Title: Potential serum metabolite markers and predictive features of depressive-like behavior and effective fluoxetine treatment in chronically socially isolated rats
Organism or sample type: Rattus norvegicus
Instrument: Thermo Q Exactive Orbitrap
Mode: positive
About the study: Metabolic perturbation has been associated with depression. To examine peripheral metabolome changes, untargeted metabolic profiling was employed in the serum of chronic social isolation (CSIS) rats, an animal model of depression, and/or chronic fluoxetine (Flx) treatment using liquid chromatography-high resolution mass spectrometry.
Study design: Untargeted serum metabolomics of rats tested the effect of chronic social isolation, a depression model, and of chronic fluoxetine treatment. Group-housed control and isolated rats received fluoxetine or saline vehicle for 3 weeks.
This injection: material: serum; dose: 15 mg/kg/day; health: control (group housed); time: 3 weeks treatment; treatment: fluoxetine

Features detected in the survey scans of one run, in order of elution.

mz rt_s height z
133.097 766 3.2e5 -
200.103 766 3.2e5 -
141.066 766 3.1e5 -
160.073 766 2.8e5 -
271.048 766 2.8e5 -
395.162 766 2.5e5 -
181.058 766 1.9e5 -
153.063 766 1.7e5 -
130.097 766 1.4e5 -
417.143 766 9.8e4 -
143.081 766 5.9e4 -
155.081 766 4.7e4 -
153.011 766 4.5e4 -
174.112 766 3.7e4 -
811.600 766 3.6e4 -
152.107 766 2.1e4 -
173.128 766 1.8e4 -
286.139 769 1.9e5 -
191.066 769 1.1e5 -
401.173 773 3.5e5 -
288.074 773 2.0e5 -
228.170 773 1.6e5 -
270.064 773 1.5e5 -
156.138 773 4.8e4 -
531.768 773 3.7e4 -
295.113 773 3.6e4 -
188.070 773 2.8e4 -
238.083 773 2.5e4 -
344.227 773 2.2e4 -
381.259 773 2.0e4 -
105.042 776 1.3e6 -
834.888 776 8.7e5 2
314.123 776 2.4e5 -
89.069 776 1.8e5 -
81.042 776 5.5e4 -
846.380 776 5.5e4 -
651.243 776 3.9e4 -
103.086 776 3.7e4 -
155.081 776 3.4e4 -
261.108 776 3.1e4 -
